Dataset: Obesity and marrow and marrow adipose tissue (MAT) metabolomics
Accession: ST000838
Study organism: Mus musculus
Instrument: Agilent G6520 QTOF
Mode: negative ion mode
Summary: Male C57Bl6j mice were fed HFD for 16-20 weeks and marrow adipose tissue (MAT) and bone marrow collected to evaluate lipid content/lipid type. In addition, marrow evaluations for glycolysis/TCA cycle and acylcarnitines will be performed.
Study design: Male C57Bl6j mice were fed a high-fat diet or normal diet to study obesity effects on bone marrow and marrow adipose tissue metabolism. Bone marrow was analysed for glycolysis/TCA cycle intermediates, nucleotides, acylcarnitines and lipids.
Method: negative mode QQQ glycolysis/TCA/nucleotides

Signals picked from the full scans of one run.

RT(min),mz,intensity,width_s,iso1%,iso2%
3.70,345.157,2.0e3,36,31,-
3.72,293.179,4.4e3,18,24,-
3.80,193.087,3.0e3,19,13,-
3.82,345.097,2.0e3,22,-,-
3.90,171.141,2.2e3,27,-,-
4.07,289.132,3.6e3,27,-,-
4.10,157.125,3.2e3,21,13,-
4.25,273.136,2.1e3,22,-,-
4.37,143.110,3.4e3,17,13,-
4.40,110.979,1.9e3,15,-,-
4.58,217.111,4.7e3,13,17,-
4.61,229.112,2.1e3,13,-,-
4.75,345.095,2.4e3,71,-,-
4.75,327.022,1.9e3,115,-,-
4.90,215.096,2.2e3,19,-,-
5.09,115.079,3.8e3,10,-,-
5.21,310.906,2.8e3,395,-,-
5.23,245.107,3.5e3,11,-,-
5.24,127.078,2.0e3,12,-,-
5.28,242.180,1.9e3,8,-,-
5.36,176.047,2.8e3,228,-,-
5.46,175.045,2.0e4,669,-,-
5.46,272.887,3.5e3,169,-,-
5.46,245.105,1.9e3,10,-,-
5.51,208.074,1.9e3,382,-,-
5.64,207.072,1.1e4,479,-,-
5.71,121.031,5.1e3,7,14,-
5.79,129.058,2.5e3,8,-,-
6.34,261.060,3.3e3,294,-,-
6.35,134.896,7.5e3,487,-,-
6.37,249.032,1.2e4,11,-,-
6.39,247.044,2.1e4,633,-,-
6.39,314.909,1.9e3,69,-,-
6.39,356.998,1.9e3,53,29,-
6.39,263.058,1.7e3,31,-,-
6.40,623.324,2.4e3,67,45,-
6.40,330.923,2.4e3,82,31,-
6.44,136.894,3.0e3,431,-,-
6.44,329.096,2.0e3,50,-,-
6.45,248.047,2.8e3,629,-,-
